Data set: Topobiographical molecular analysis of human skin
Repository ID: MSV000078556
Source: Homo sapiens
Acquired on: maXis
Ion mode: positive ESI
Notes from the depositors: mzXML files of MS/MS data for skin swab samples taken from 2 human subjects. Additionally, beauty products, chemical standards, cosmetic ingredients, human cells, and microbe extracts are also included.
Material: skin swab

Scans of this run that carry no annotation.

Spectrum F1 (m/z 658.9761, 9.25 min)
115.111 14%
117.089 15%
159.140 10%
173.153 57%
174.155 10%
214.155 10%
231.194 29%
233.172 13%
241.200 14%
243.175 19%
269.716 11%
272.196 14%
289.239 13%
298.739 24%
299.243 10%
328.255 10%
347.279 12%
443.837 10%
655.994 100%
656.496 57%
657.000 49%
658.973 26%

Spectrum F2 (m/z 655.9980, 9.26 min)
115.111 14%
117.090 9%
159.137 4%
173.152 45%
175.134 4%
214.153 5%
231.195 15%
232.196 4%
233.173 10%
241.198 4%
243.175 3%
269.718 15%
272.196 8%
289.234 9%
298.737 10%
301.218 6%
327.760 4%
347.277 5%
349.251 3%
356.779 4%
405.325 4%
655.996 100%

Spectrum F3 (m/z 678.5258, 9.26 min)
115.109 10%
173.153 4%
176.105 3%
212.095 4%
255.231 12%
256.235 7%
283.259 3%
289.232 3%
337.103 8%
365.135 6%
366.135 4%
458.863 3%
670.438 4%
670.561 3%
671.007 5%
674.976 16%
675.477 23%
675.978 11%
676.477 7%
676.802 3%
676.976 7%
678.522 100%

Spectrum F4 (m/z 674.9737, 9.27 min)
115.109 11%
117.090 11%
173.150 14%
174.145 6%
233.176 14%
255.229 23%
341.782 7%
365.130 9%
366.144 7%
445.265 8%
655.974 7%
656.495 10%
666.448 9%
666.969 9%
668.586 8%
670.001 19%
670.469 11%
670.966 27%
671.370 7%
671.468 17%
671.971 12%
674.974 100%

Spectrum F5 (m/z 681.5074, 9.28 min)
115.110 8%
117.094 6%
173.151 7%
231.192 6%
255.229 20%
256.232 8%
297.275 5%
337.103 7%
365.135 10%
366.285 5%
655.995 11%
670.516 8%
677.456 10%
677.954 9%
678.457 27%
678.526 100%
678.692 7%
678.950 8%
679.026 98%
679.458 8%
679.529 70%
681.506 71%

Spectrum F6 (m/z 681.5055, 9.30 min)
115.110 6%
117.092 5%
173.152 9%
255.230 11%
256.232 5%
297.278 8%
337.102 9%
347.278 3%
365.132 6%
656.014 3%
669.999 4%
670.515 6%
677.445 5%
677.953 18%
678.455 12%
678.525 87%
679.027 100%
679.152 4%
679.452 4%
679.530 38%
679.590 7%
681.503 33%

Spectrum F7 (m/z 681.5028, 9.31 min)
115.112 5%
117.089 4%
173.153 11%
175.127 4%
231.195 5%
255.227 3%
365.132 8%
366.140 4%
655.993 3%
656.496 5%
670.018 6%
670.513 6%
671.011 6%
677.452 8%
677.952 17%
678.350 3%
678.453 15%
678.526 100%
678.957 7%
679.026 93%
679.526 39%
681.501 48%

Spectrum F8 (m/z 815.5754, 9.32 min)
115.109 7%
117.088 3%
173.154 4%
231.190 4%
330.239 2%
370.257 2%
387.275 3%
427.305 4%
503.358 5%
561.435 3%
562.446 2%
669.453 3%
803.572 3%
811.126 3%
811.610 8%
812.091 52%
812.592 100%
813.014 3%
813.092 74%
813.597 34%
813.692 2%
815.571 27%

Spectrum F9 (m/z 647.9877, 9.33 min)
115.110 52%
117.092 44%
173.152 100%
174.155 18%
175.130 19%
203.167 14%
225.181 19%
231.197 51%
232.187 19%
233.173 51%
234.177 19%
261.205 25%
291.216 13%
309.225 15%
337.101 18%
347.278 18%
349.257 20%
407.289 30%
561.446 36%
639.468 16%
645.463 21%
646.436 22%

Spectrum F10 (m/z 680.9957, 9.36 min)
90.093 6%
129.091 6%
173.153 12%
174.158 6%
269.249 10%
269.719 6%
289.236 9%
337.100 12%
365.132 24%
495.266 8%
571.721 6%
656.498 14%
663.456 8%
665.469 7%
670.015 7%
670.509 9%
677.960 12%
678.454 17%
678.525 100%
678.958 8%
679.028 78%
681.002 40%

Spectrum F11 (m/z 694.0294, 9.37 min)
173.151 16%
174.148 10%
217.175 10%
248.988 13%
253.070 10%
269.262 11%
281.245 13%
289.233 10%
336.768 9%
386.812 10%
469.340 13%
496.819 10%
561.453 12%
603.430 10%
685.518 12%
687.993 10%
690.520 10%
691.188 12%
691.506 23%
691.821 10%
691.993 14%
694.032 100%

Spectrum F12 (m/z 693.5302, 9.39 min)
98.105 5%
115.111 9%
117.088 17%
125.097 5%
156.946 6%
159.130 5%
173.153 19%
347.295 5%
382.071 5%
429.273 7%
467.344 6%
487.333 6%
505.338 6%
528.137 5%
647.968 5%
670.459 5%
685.018 13%
687.112 5%
687.499 9%
691.452 6%
691.511 9%
693.528 100%

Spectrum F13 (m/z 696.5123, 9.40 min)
99.086 4%
115.075 6%
115.111 8%
117.091 10%
173.154 4%
176.132 4%
224.901 4%
232.200 4%
233.171 8%
285.237 4%
291.218 5%
405.331 5%
531.397 5%
685.012 10%
685.526 9%
686.010 12%
692.633 5%
693.457 6%
693.528 88%
694.034 100%
694.534 48%
696.508 46%

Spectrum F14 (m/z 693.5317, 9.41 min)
115.112 3%
117.089 3%
173.151 7%
174.156 2%
231.195 4%
255.235 1%
269.721 2%
298.740 3%
309.222 1%
385.804 2%
685.016 5%
685.514 6%
686.027 3%
686.519 1%
687.486 2%
688.506 2%
690.486 2%
691.252 2%
691.509 3%
691.550 2%
692.027 3%
693.530 100%

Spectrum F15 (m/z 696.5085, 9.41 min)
115.110 10%
117.092 4%
133.084 3%
173.151 11%
175.132 4%
177.117 3%
231.193 3%
233.174 3%
289.241 4%
309.250 3%
312.763 3%
485.338 3%
677.028 3%
685.015 10%
685.514 5%
686.020 4%
686.520 4%
687.990 3%
693.531 82%
694.030 100%
694.532 29%
696.508 58%

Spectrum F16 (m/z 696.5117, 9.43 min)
115.111 4%
117.089 5%
173.153 7%
231.194 3%
233.175 2%
269.716 3%
291.217 2%
429.289 3%
445.311 2%
685.019 7%
685.517 5%
686.018 3%
687.485 3%
687.991 2%
693.531 100%
694.031 89%
694.533 44%
696.510 58%

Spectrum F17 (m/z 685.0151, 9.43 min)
115.110 16%
117.089 12%
173.154 56%
175.130 16%
212.964 10%
231.196 12%
233.173 14%
241.213 10%
243.168 14%
250.203 11%
269.717 16%
279.234 10%
298.740 10%
356.781 16%
357.280 9%
369.260 9%
396.320 9%
425.307 10%
519.405 10%
681.573 11%
682.829 11%
685.016 100%

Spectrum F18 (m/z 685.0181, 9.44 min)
101.097 9%
115.111 22%
117.091 20%
173.153 52%
174.155 10%
175.131 12%
214.153 9%
231.196 22%
232.196 9%
243.176 8%
269.715 15%
270.215 11%
289.236 14%
291.225 11%
298.742 36%
327.759 24%
330.235 11%
347.269 11%
385.801 9%
386.798 9%
683.491 14%
685.017 100%

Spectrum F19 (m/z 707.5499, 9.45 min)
115.113 6%
117.093 13%
157.112 6%
173.152 18%
231.190 6%
273.135 7%
283.265 7%
291.214 7%
350.210 8%
365.135 21%
367.244 6%
459.839 6%
535.463 6%
619.471 7%
703.993 19%
704.492 13%
704.600 7%
704.998 18%
705.267 6%
705.503 11%
705.592 8%
707.546 100%

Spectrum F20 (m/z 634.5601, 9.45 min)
117.091 8%
156.134 8%
167.115 9%
214.155 9%
226.951 7%
231.198 9%
233.169 7%
243.174 10%
255.229 100%
256.234 24%
258.252 9%
273.181 7%
295.245 8%
296.332 7%
351.767 12%
366.262 8%
420.795 8%
426.385 8%
509.062 8%
617.522 8%
627.489 9%
634.564 33%

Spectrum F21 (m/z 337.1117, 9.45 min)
174.999 100%
319.078 95%
335.181 85%

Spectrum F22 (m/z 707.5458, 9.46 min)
173.152 5%
281.250 9%
310.274 6%
312.756 4%
338.109 4%
365.133 21%
366.134 4%
679.451 4%
685.034 4%
695.491 5%
696.488 4%
699.532 4%
703.994 14%
704.499 29%
704.607 7%
704.713 4%
704.992 18%
705.492 7%
705.602 7%
705.805 8%
705.999 9%
707.546 100%

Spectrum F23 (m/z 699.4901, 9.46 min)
115.110 2%
117.090 2%
173.153 6%
243.175 2%
687.494 2%
688.000 3%
696.009 72%
696.510 100%
697.012 56%
697.512 16%
699.490 20%

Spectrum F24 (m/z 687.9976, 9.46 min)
115.110 24%
117.091 33%
173.153 82%
174.155 15%
175.130 10%
214.156 10%
231.193 36%
232.192 12%
233.174 12%
243.175 12%
269.718 19%
272.197 11%
289.236 12%
291.216 9%
298.739 17%
299.236 9%
356.781 18%
359.261 11%
685.016 100%
685.516 84%
686.019 39%
688.000 35%

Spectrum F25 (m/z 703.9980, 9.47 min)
99.082 17%
101.055 17%
115.114 26%
117.092 38%
122.102 22%
157.109 18%
173.151 18%
223.068 17%
281.244 30%
307.264 17%
329.179 17%
365.135 86%
366.133 27%
695.988 33%
699.534 26%
699.987 78%
700.495 22%
700.899 19%
700.997 23%
701.515 19%
702.419 20%
703.993 100%

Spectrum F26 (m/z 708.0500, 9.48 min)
115.112 12%
117.090 9%
118.093 5%
173.153 14%
174.154 9%
175.131 10%
251.190 6%
281.250 5%
319.206 4%
365.137 19%
366.133 7%
503.297 5%
699.032 6%
703.995 5%
704.496 22%
704.605 5%
704.995 12%
705.494 10%
705.600 8%
705.997 6%
706.471 25%
708.048 100%

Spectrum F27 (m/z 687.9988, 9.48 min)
115.110 20%
117.091 16%
173.152 59%
174.155 13%
175.131 11%
231.195 33%
233.173 20%
243.174 11%
269.718 20%
270.220 8%
272.197 11%
289.238 9%
298.737 23%
301.218 15%
327.757 15%
328.260 10%
356.779 11%
357.275 9%
685.016 100%
685.519 86%
686.020 45%
687.998 26%

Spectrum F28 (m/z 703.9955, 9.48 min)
107.971 8%
115.073 15%
116.113 8%
117.091 13%
158.962 8%
163.084 9%
173.155 16%
231.189 8%
281.241 16%
283.256 8%
365.134 22%
371.781 9%
663.040 8%
695.492 10%
699.017 13%
699.831 9%
699.986 66%
700.387 8%
700.487 37%
700.990 20%
701.048 11%
703.994 100%

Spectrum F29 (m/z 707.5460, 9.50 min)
115.110 6%
117.088 3%
173.153 7%
175.131 2%
231.193 3%
233.168 2%
289.238 2%
365.134 8%
366.133 2%
678.343 2%
685.523 2%
696.997 3%
699.027 5%
699.532 2%
703.853 3%
703.993 23%
704.492 25%
704.998 15%
705.501 8%
705.606 2%
705.998 4%
707.547 100%

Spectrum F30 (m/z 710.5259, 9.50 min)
115.110 5%
117.093 8%
173.152 6%
177.117 3%
231.196 6%
299.235 4%
330.233 3%
349.239 3%
365.128 6%
365.186 3%
366.135 4%
700.036 4%
706.476 6%
706.968 15%
707.473 10%
707.547 82%
707.983 4%
708.047 100%
708.494 4%
708.547 45%
708.946 4%
710.522 32%

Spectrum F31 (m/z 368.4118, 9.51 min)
207.213 25%
285.012 29%
324.320 49%
339.935 27%
350.098 30%
365.106 26%
366.139 100%

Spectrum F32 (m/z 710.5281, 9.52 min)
115.113 4%
117.091 5%
173.151 6%
175.132 4%
214.150 3%
279.713 3%
365.138 6%
551.346 4%
671.942 3%
685.030 3%
699.027 6%
700.033 4%
706.484 7%
706.969 13%
707.471 10%
707.545 100%
707.660 3%
707.973 10%
708.049 64%
708.549 28%
708.972 4%
710.529 38%

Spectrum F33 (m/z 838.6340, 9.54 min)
115.111 14%
117.090 28%
133.084 11%
173.153 15%
174.153 17%
175.127 11%
185.136 12%
227.149 11%
231.198 18%
249.186 11%
289.235 17%
407.304 10%
587.475 16%
698.483 20%
698.975 26%
800.953 11%
830.134 20%
832.337 11%
835.075 12%
836.023 34%
836.549 12%
838.634 100%

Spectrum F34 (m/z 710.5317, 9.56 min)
117.091 6%
166.127 4%
173.151 12%
174.169 5%
175.133 5%
231.194 6%
281.265 6%
365.134 10%
685.507 5%
699.046 6%
699.542 5%
700.039 8%
703.062 6%
706.473 7%
706.572 5%
706.978 11%
707.476 6%
707.546 100%
707.991 9%
708.047 88%
708.547 33%
710.529 44%

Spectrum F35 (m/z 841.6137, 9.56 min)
115.111 10%
117.091 20%
163.150 11%
173.153 25%
177.133 9%
209.135 9%
227.199 16%
233.175 13%
261.213 9%
283.264 13%
564.367 9%
587.462 14%
615.465 10%
672.461 13%
698.476 15%
699.519 10%
830.135 16%
838.088 9%
838.639 56%
839.138 100%
839.639 68%
841.616 40%

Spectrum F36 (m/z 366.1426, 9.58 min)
184.885 11%
195.003 10%
243.096 20%
319.284 10%
349.299 10%
366.138 100%

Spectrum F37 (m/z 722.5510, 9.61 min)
117.090 15%
129.091 8%
159.135 6%
173.150 9%
175.130 9%
280.239 6%
289.233 7%
298.737 6%
327.763 7%
369.790 6%
505.328 7%
520.574 6%
587.447 8%
701.750 7%
714.029 9%
714.537 21%
715.872 6%
719.513 9%
720.538 9%
720.592 9%
721.045 9%
722.549 100%

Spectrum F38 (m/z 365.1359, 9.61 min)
107.967 6%
298.238 5%
363.016 5%
365.135 100%

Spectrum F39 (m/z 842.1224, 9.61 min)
101.061 6%
115.111 18%
117.090 23%
173.154 36%
231.189 7%
233.171 7%
234.177 7%
250.898 5%
281.101 5%
289.237 7%
309.225 5%
371.236 6%
587.454 9%
588.456 8%
830.129 5%
831.137 8%
838.636 100%
839.136 94%
839.640 83%
839.819 6%
840.137 29%
842.115 67%

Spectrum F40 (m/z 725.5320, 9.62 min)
115.109 16%
117.091 9%
119.085 6%
173.152 29%
231.197 7%
233.175 7%
291.216 7%
405.336 7%
480.383 7%
489.353 5%
514.329 5%
544.050 5%
608.338 5%
704.966 5%
714.030 7%
714.539 10%
715.541 6%
722.550 83%
723.053 100%
723.429 6%
723.555 43%
725.533 79%

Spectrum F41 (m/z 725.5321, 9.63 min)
115.111 5%
117.089 4%
173.152 16%
174.156 4%
175.128 8%
176.132 3%
231.194 4%
233.171 7%
291.219 4%
301.216 4%
538.427 3%
561.390 3%
659.476 3%
714.036 9%
714.541 8%
717.024 3%
722.033 3%
722.549 98%
723.052 100%
723.468 4%
723.557 35%
725.532 51%

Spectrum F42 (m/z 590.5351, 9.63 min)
107.969 11%
111.115 8%
149.091 8%
173.126 10%
175.128 9%
209.186 8%
213.225 8%
215.175 8%
227.197 22%
255.230 100%
256.236 18%
258.239 8%
270.964 10%
321.234 8%
381.380 9%
495.853 8%
574.503 6%
575.521 8%
587.455 10%
590.530 29%

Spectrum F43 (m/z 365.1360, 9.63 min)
151.098 5%
157.135 4%
224.138 3%
243.093 2%
311.263 3%
351.204 3%
365.134 100%

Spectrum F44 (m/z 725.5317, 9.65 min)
115.074 2%
115.111 5%
117.089 6%
173.152 14%
175.131 2%
231.194 5%
233.175 4%
269.719 3%
289.237 2%
714.036 7%
714.539 6%
715.044 4%
716.508 3%
717.024 2%
717.519 2%
722.553 78%
723.055 100%
723.554 48%
725.531 70%

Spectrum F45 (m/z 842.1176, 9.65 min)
115.110 8%
117.087 4%
118.096 3%
173.152 23%
174.156 4%
175.131 4%
176.132 4%
185.136 5%
227.194 4%
231.197 7%
233.174 6%
233.197 3%
234.174 4%
269.720 4%
289.237 7%
429.274 4%
831.132 3%
838.634 52%
839.138 100%
839.638 71%
840.141 29%
842.114 48%

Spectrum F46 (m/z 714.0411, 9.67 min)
101.101 7%
115.110 12%
173.152 26%
174.157 9%
231.194 21%
233.173 20%
269.718 14%
270.212 7%
273.201 8%
289.235 22%
298.736 17%
299.244 12%
327.761 15%
356.787 13%
385.808 11%
405.320 13%
416.321 9%
549.445 8%
598.940 9%
711.018 9%
711.544 10%
714.038 100%

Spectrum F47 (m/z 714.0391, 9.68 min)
115.111 21%
116.115 9%
117.090 11%
173.152 45%
174.158 6%
175.133 7%
231.195 20%
233.173 11%
269.718 24%
289.234 13%
291.212 9%
298.737 12%
327.765 16%
347.271 9%
356.777 7%
365.298 6%
405.320 10%
407.293 8%
415.307 6%
545.409 6%
710.497 7%
714.036 100%

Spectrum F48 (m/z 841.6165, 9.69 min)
115.110 14%
117.090 12%
173.153 15%
174.156 6%
175.130 6%
176.139 3%
185.133 3%
231.195 9%
232.193 4%
233.173 4%
292.216 3%
298.743 3%
311.217 3%
371.238 2%
543.389 2%
830.123 4%
832.592 3%
838.544 4%
838.634 74%
839.137 100%
839.640 67%
841.616 65%

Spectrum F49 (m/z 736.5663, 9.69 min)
116.112 8%
117.092 13%
171.140 9%
173.151 15%
177.085 10%
181.151 9%
233.167 17%
253.222 8%
270.254 14%
283.265 12%
363.182 8%
373.738 9%
446.726 9%
501.331 8%
732.958 9%
733.012 26%
733.516 40%
734.022 35%
734.523 27%
735.000 12%
735.037 22%
736.568 100%

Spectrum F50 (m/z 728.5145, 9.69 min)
115.111 6%
117.090 2%
173.153 4%
311.216 2%
725.027 56%
725.533 100%
726.032 40%
726.535 16%
728.509 19%

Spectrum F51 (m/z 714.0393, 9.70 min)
115.111 28%
117.090 18%
173.153 37%
174.156 14%
175.130 10%
231.193 29%
232.194 6%
233.174 27%
269.719 10%
272.195 6%
289.239 14%
290.240 5%
298.739 12%
299.240 6%
301.218 5%
327.755 15%
328.261 6%
330.237 8%
356.780 9%
357.282 9%
357.780 5%
714.039 100%

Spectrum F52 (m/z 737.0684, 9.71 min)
173.155 21%
175.134 11%
175.154 8%
191.091 8%
225.217 8%
269.246 16%
289.199 8%
381.294 8%
420.400 8%
427.301 7%
542.349 9%
642.327 7%
714.538 11%
725.694 7%
733.011 30%
733.518 20%
734.017 25%
734.439 7%
734.521 13%
735.032 19%
735.496 37%
737.066 100%

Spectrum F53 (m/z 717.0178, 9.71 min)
115.110 31%
117.090 11%
173.153 48%
174.154 10%
175.133 12%
231.194 40%
232.196 10%
233.173 20%
243.176 12%
269.716 9%
289.238 14%
291.217 13%
298.739 30%
327.760 17%
328.258 14%
347.278 12%
385.801 11%
388.285 13%
714.038 84%
714.542 100%
715.039 29%
717.019 33%

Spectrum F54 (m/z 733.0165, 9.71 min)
97.066 8%
115.110 15%
117.093 8%
133.086 14%
173.151 32%
229.176 8%
241.200 8%
249.060 9%
269.249 13%
357.762 8%
451.259 8%
554.740 8%
638.368 7%
724.542 7%
728.041 7%
728.836 7%
729.010 41%
729.516 18%
730.012 16%
730.511 19%
730.548 15%
733.015 100%

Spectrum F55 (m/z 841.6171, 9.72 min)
115.111 10%
117.090 4%
157.119 3%
173.152 19%
174.160 2%
175.133 5%
185.133 4%
186.119 2%
214.152 3%
231.197 7%
232.199 3%
233.172 6%
298.737 3%
371.236 2%
387.265 2%
830.630 3%
831.123 3%
838.634 76%
839.025 3%
839.139 100%
839.638 70%
841.615 83%

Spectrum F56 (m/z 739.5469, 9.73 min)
115.111 8%
117.090 8%
173.152 8%
175.131 7%
233.169 6%
269.249 7%
281.288 5%
299.232 6%
329.110 5%
575.465 12%
727.012 5%
728.054 12%
728.557 6%
729.056 5%
735.497 12%
735.992 17%
736.487 11%
736.567 100%
737.066 95%
737.481 8%
737.570 44%
739.545 35%

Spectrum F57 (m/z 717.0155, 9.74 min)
115.110 15%
117.090 14%
173.152 60%
174.156 8%
175.132 8%
214.156 7%
231.194 19%
233.173 10%
269.718 9%
270.219 7%
289.235 9%
291.218 6%
298.740 16%
301.215 7%
327.761 8%
328.263 11%
330.236 6%
356.781 6%
714.039 100%
714.541 54%
715.040 33%
717.019 20%

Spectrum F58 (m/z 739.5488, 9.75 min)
115.113 7%
117.088 7%
174.160 7%
188.113 4%
231.198 6%
234.178 4%
241.207 5%
269.248 8%
713.947 4%
714.033 4%
728.111 4%
728.547 6%
735.498 6%
735.549 6%
735.995 12%
736.495 16%
736.567 70%
736.635 10%
736.992 10%
737.068 100%
737.567 52%
739.550 31%

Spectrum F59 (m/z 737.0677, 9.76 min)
115.111 7%
116.112 3%
135.100 3%
159.135 3%
173.153 6%
253.216 3%
269.246 5%
284.810 4%
367.252 3%
367.347 3%
402.256 3%
528.292 3%
656.763 3%
714.525 4%
727.859 3%
728.554 3%
733.019 12%
733.518 24%
734.019 18%
734.519 7%
735.492 26%
737.068 100%

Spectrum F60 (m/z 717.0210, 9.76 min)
115.074 10%
115.110 35%
117.090 24%
173.152 59%
175.132 10%
214.154 11%
231.193 44%
233.173 23%
269.718 23%
289.238 16%
290.240 13%
298.739 24%
299.245 10%
328.265 12%
330.238 11%
347.276 13%
356.778 10%
385.800 9%
714.038 100%
714.538 91%
715.037 34%
717.014 37%

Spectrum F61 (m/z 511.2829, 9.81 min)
107.969 10%
142.937 100%
143.946 7%
144.932 10%
160.949 9%
184.887 8%
203.895 8%
216.926 7%
231.121 7%
255.133 7%
257.204 7%
269.239 6%
271.167 11%
284.196 7%
313.280 7%
334.226 7%
344.042 6%
384.734 7%
453.801 7%
508.425 8%
509.499 7%
511.277 32%
